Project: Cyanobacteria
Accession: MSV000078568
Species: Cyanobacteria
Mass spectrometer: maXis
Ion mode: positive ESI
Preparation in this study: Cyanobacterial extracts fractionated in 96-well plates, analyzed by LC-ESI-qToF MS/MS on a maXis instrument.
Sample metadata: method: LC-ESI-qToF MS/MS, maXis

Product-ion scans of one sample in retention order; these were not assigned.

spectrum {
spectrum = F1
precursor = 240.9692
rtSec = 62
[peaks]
84.9604:9
118.9621:7
134.9788:11
156.9255:7
162.9741:100
163.0135:7
180.9852:31
182.0237:8
182.9377:7
212.0288:8
}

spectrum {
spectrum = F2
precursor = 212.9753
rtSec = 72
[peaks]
97.9953:23
107.0002:20
116.0057:31
125.0110:8
134.9790:8
135.0551:10
137.0015:100
146.0074:95
147.0062:11
176.0073:25
}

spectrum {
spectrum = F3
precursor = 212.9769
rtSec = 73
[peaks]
107.0001:28
116.0053:18
129.9913:8
137.0025:41
137.9600:7
137.9995:7
146.0069:100
164.9680:11
170.0103:7
176.0083:27
}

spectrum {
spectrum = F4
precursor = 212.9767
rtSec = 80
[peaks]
97.9963:32
106.9996:20
107.0171:8
116.0043:18
117.0080:8
125.0100:8
134.9781:7
137.0016:44
146.0068:100
176.0108:29
}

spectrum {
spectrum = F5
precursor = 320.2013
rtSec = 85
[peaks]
99.1074:6
162.9742:100
164.9765:11
180.9843:21
198.1912:9
234.0888:7
240.9879:47
242.9827:10
257.9944:8
258.9989:16
}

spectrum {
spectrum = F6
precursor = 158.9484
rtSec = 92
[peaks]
97.9939:66
98.9925:14
106.9994:92
108.9939:16
116.0058:100
117.0015:15
125.0106:19
137.0003:41
146.0053:39
147.0069:16
}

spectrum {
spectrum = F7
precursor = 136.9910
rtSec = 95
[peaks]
97.9944:58
106.9717:7
106.9994:92
108.0002:7
115.0039:6
116.0037:100
117.9180:6
118.0196:8
125.0102:7
131.9954:7
}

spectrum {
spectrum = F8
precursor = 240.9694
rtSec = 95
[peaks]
90.9501:7
134.9796:7
162.9737:100
163.9776:10
164.0082:9
164.9669:14
180.9854:32
197.9419:7
197.9923:10
199.9262:7
}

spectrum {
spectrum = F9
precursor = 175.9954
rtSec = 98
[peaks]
97.9939:54
101.0031:36
106.9986:100
107.9970:11
116.0051:84
137.0005:64
137.9998:10
142.8926:9
146.0066:73
148.0028:10
}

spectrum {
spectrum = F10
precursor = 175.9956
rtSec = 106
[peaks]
97.9954:55
98.9913:14
100.0825:9
101.0036:35
106.9993:81
116.0046:100
125.0090:20
137.0018:52
140.0120:10
146.0062:77
}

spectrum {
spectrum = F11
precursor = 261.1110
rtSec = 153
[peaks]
136.9164:53
164.9722:51
173.1425:49
179.9651:72
180.9491:60
180.9825:50
181.9663:50
184.0263:100
202.9729:48
236.9462:53
}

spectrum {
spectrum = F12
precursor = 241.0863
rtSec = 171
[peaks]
93.0744:11
134.9770:17
147.0526:11
151.0750:13
162.9729:100
167.1049:16
180.9855:27
220.9458:11
222.0534:13
239.0857:14
}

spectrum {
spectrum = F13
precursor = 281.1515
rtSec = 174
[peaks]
109.1041:10
149.0641:10
178.1193:25
187.0158:10
200.0837:11
205.1311:100
220.0798:10
228.0390:12
279.1176:15
279.1567:25
}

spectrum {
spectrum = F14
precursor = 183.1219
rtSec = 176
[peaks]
101.0007:80
124.9895:100
139.0343:77
140.0321:73
140.9989:99
141.9591:99
150.0860:79
162.9735:96
166.9974:83
172.0682:82
}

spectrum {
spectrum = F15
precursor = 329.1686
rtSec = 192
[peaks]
109.0644:39
167.0236:35
169.0355:41
184.0799:39
201.0810:41
251.0887:63
286.3047:39
297.1693:91
327.1759:100
327.2848:35
}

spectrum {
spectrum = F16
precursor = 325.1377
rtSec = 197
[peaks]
141.0550:36
166.9671:48
180.0764:85
209.0787:37
225.0710:48
227.0936:40
279.1584:100
280.1567:44
323.1515:43
323.1839:61
}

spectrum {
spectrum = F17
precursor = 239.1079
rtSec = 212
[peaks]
149.0662:10
152.9419:10
158.0660:10
162.9723:100
177.0502:11
180.9844:20
211.0408:11
212.9821:11
225.0523:10
227.1078:11
}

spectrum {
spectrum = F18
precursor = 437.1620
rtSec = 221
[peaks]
221.1261:47
281.1022:40
293.1521:39
309.1017:39
313.1064:37
328.1131:43
351.9160:40
360.1917:43
435.2325:100
435.3062:82
}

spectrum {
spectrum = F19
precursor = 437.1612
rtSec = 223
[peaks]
197.0407:95
225.0963:60
235.0509:61
284.1333:61
339.1201:60
359.2102:62
361.1980:72
379.2012:67
405.1881:62
435.3058:100
}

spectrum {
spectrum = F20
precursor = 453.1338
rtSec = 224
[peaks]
140.0686:22
148.9714:21
225.0799:31
239.0400:23
279.1209:22
312.1106:28
320.8188:22
327.7959:31
353.1862:22
451.2285:100
}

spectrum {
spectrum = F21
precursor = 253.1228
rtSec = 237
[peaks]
125.0582:95
136.0352:82
141.0214:95
148.0254:82
152.0555:95
159.1157:85
163.1536:87
179.0706:85
204.0685:85
230.1191:100
}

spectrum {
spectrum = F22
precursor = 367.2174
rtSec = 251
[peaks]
153.0521:59
167.0692:44
214.9151:56
253.1015:41
291.1774:41
309.1791:59
363.3563:41
365.1375:43
365.1960:73
365.2301:100
}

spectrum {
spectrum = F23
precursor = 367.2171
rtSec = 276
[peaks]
140.1395:50
169.0837:89
176.0854:55
197.0272:58
261.0136:52
289.1402:79
291.1944:57
365.1405:57
365.1855:71
365.2296:100
}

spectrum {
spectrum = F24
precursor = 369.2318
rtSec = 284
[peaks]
109.0584:12
125.0520:10
137.0562:13
169.0857:13
181.0861:16
199.0953:21
243.1139:11
299.7112:10
346.2137:12
367.2473:100
}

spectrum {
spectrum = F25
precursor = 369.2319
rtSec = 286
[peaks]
153.0543:20
181.0874:17
183.0972:17
197.0814:30
199.0959:38
222.1219:18
253.1396:17
268.1344:18
367.1717:22
367.2449:100
}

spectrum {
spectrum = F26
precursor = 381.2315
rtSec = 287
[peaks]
209.0768:30
213.0553:30
223.1006:33
237.1125:34
316.2065:22
337.1688:25
337.2018:22
379.1721:26
379.1998:24
379.2445:100
}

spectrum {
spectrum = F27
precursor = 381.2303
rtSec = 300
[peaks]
99.0836:19
164.1153:22
209.1133:25
237.0423:20
283.1190:20
303.1423:19
313.1851:19
317.1700:19
379.2107:28
379.2433:100
}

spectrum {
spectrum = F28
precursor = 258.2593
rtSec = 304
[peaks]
107.0578:65
168.8207:83
179.9643:100
189.1412:78
193.0418:82
193.0867:74
215.9882:66
222.1125:74
243.9289:74
256.3008:71
}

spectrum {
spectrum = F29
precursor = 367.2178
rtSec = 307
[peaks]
179.1041:63
181.0872:82
209.0752:74
251.1266:100
285.1799:100
287.1741:90
293.1637:86
306.9786:70
327.2070:82
365.2266:85
}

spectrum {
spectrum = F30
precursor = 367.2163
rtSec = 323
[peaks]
166.0966:38
178.0952:45
195.0795:36
197.0810:51
214.9180:35
245.1616:35
315.1490:50
324.1104:39
365.1766:50
365.2287:100
}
